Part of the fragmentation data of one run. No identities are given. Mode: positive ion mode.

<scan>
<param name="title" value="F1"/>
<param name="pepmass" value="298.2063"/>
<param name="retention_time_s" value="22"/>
<mass>150.1397 164.1533 197.1146 248.2401 248.2513 256.9616 266.2508 266.2554 266.2600 280.2441 281.0987 281.1460</mass>
<I>33 51 33 84 67 100 84 84 51 16 16 33</I>
</scan>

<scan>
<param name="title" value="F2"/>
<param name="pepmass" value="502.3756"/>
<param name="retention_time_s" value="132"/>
<mass>88.1162 361.2677 361.2731 502.3724 502.3787</mass>
<I>20 61 100 80 100</I>
</scan>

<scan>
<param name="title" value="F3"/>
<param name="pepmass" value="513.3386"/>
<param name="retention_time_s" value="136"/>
<mass>59.0621 104.1090 151.0981 325.1706 371.1737 414.3690 453.1849 453.2149 455.3380 455.3953 455.9291 462.1681 472.1999 495.2433 513.3405</mass>
<I>5 5 5 5 5 5 5 5 5 5 5 5 5 5 100</I>
</scan>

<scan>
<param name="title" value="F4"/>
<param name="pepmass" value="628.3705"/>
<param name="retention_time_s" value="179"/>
<mass>281.9894 611.3745 628.3680</mass>
<I>6 12 100</I>
</scan>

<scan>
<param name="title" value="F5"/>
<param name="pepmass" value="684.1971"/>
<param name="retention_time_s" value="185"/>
<mass>207.0273 429.0856 684.1912 684.2059</mass>
<I>4 9 100 86</I>
</scan>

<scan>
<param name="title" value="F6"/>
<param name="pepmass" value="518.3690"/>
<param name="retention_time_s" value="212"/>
<mass>159.0573 159.0626 159.0680 381.2889 381.2944 381.3055 381.3165 441.2990 441.3257 501.3462 518.3659 518.3724</mass>
<I>11 26 22 7 11 11 11 7 22 15 55 100</I>
</scan>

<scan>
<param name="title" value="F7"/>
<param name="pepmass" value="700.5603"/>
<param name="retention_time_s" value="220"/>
<mass>225.2629 313.3238 683.5180 700.5594 700.5669</mass>
<I>3 3 6 76 100</I>
</scan>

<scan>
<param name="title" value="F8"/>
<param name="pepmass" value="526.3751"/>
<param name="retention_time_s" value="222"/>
<mass>184.0728 509.3858 509.3986 526.3718 526.3782</mass>
<I>7 5 7 100 48</I>
</scan>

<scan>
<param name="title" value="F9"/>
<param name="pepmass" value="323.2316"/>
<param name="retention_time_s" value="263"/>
<mass>115.0744 125.0674 281.1901</mass>
<I>50 50 100</I>
</scan>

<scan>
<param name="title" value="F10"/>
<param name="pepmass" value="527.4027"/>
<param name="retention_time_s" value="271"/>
<mass>510.4059 518.8708 518.8773 518.8869 518.8933 519.3795 527.4021 527.4086</mass>
<I>6 6 10 12 12 6 94 100</I>
</scan>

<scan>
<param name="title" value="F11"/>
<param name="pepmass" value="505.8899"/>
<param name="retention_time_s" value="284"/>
<mass>73.0749 497.3777 497.3935 497.8694 504.3151 505.8838 505.8965</mass>
<I>4 36 12 8 8 100 92</I>
</scan>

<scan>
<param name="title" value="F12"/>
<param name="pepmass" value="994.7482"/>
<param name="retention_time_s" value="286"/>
<mass>133.0829 912.4027 926.6697 994.7484 994.7573</mass>
<I>5 5 5 76 100</I>
</scan>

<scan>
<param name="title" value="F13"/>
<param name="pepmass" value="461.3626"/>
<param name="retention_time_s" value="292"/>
<mass>59.0664 318.1972 429.0941 444.3409 444.8384 445.1126 445.1276 452.8305 452.8425 452.8606 452.8666 453.3358 453.3658 461.3579 461.3670</mass>
<I>11 11 17 11 11 11 17 11 28 22 17 11 17 100 55</I>
</scan>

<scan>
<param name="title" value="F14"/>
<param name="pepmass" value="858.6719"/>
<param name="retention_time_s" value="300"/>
<mass>529.1039 670.7308 690.8772 715.9188 726.9622 738.8578 765.3917 767.0343 771.2505 773.5869 858.6641 858.6765 858.6848</mass>
<I>5 5 5 5 5 5 5 5 5 5 100 50 38</I>
</scan>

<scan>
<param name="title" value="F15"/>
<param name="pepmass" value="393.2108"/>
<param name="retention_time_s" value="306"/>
<mass>113.1366 149.0194 149.0314 150.0231 150.0301 151.0268 151.0338 167.0308 168.0421 280.1629 393.2108</mass>
<I>28 72 44 100 100 58 58 28 44 28 100</I>
</scan>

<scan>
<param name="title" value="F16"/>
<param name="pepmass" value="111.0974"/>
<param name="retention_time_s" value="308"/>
<mass>56.0586 66.0410 68.0517 68.0575 69.0683 70.0641 77.0417 82.9935 83.0025 83.0579 111.0975</mass>
<I>20 20 20 20 20 20 20 20 39 20 100</I>
</scan>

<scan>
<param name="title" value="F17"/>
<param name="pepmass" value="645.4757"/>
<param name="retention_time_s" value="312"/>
<mass>59.0697 645.4697 645.4804</mass>
<I>5 50 100</I>
</scan>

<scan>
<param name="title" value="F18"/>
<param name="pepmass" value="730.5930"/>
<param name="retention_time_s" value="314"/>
<mass>167.9234 310.1960 668.8307 728.3433 730.5833 730.5909</mass>
<I>5 5 5 5 94 100</I>
</scan>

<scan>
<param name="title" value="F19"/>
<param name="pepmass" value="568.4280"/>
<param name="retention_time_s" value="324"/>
<mass>476.3698 551.4450 568.4252 568.4354</mass>
<I>10 10 68 100</I>
</scan>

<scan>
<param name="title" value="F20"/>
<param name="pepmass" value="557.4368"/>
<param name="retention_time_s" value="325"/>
<mass>177.1103 199.1227 450.2696 454.8774 456.1560 470.9150 548.9132 557.4402</mass>
<I>6 6 6 6 6 6 20 100</I>
</scan>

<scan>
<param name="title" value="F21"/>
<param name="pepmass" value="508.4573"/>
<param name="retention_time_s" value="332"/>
<mass>88.1160 491.4088 491.4276 491.4339 491.4433 508.4547 508.4611</mass>
<I>3 16 53 40 31 69 100</I>
</scan>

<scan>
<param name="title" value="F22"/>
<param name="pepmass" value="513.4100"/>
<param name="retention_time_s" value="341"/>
<mass>59.0622 59.0764 513.4086</mass>
<I>4 4 100</I>
</scan>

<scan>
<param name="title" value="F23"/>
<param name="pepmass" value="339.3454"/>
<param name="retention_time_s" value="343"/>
<mass>59.0620 184.1646 322.3109 339.3452</mass>
<I>4 9 14 100</I>
</scan>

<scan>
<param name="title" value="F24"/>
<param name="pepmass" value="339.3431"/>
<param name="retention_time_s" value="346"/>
<mass>59.0588 304.2989 322.3235 322.3438 339.3451</mass>
<I>4 9 14 4 100</I>
</scan>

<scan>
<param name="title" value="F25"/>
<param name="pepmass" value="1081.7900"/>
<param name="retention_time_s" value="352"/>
<mass>840.7203 859.0701 898.7515 978.0118 993.8229 998.6794 1009.8237 1010.8342 1019.0939 1019.6127 1019.8608 1019.9736 1020.7138 1021.0750 1081.7767 1081.7860 1081.7953</mass>
<I>5 5 5 5 5 5 5 5 5 5 5 5 5 5 100 58 52</I>
</scan>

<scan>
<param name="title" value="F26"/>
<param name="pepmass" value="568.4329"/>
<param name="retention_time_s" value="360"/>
<mass>59.0652 476.3660 551.4409 568.4379</mass>
<I>5 14 9 100</I>
</scan>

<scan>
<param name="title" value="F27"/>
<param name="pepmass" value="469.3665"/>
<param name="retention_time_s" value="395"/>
<mass>59.0621 88.1121 107.9673 174.1091 281.2498 284.1765 293.2268 349.8492 364.8885 368.1941 384.8399 384.9009 407.8351 407.9093 409.0801 460.8483 469.3618 469.3679</mass>
<I>4 4 4 4 4 4 4 4 4 4 4 4 4 4 4 16 92 100</I>
</scan>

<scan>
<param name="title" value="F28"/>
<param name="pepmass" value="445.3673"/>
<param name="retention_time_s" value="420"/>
<mass>59.0612 59.0677 139.0739 341.0181 360.8485 385.3582 428.3654 428.3976 429.0851 445.3628 445.3688</mass>
<I>30 50 20 30 20 20 30 30 40 90 100</I>
</scan>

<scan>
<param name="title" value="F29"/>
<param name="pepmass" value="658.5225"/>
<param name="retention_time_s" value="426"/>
<mass>185.8948 497.3636 497.3762 497.3888 497.3982 641.4967 658.5168</mass>
<I>3 6 16 16 13 6 100</I>
</scan>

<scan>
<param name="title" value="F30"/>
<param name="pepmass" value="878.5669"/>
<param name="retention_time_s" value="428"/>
<mass>826.5384 878.5538 878.5664 878.5790</mass>
<I>5 100 58 71</I>
</scan>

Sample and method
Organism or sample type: Homo sapiens
Preparation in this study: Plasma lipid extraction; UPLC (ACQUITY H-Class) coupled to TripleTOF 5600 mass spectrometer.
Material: plasma
Project: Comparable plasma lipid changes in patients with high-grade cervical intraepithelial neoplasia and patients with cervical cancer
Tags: Cervical cancer, Lipid metabolism
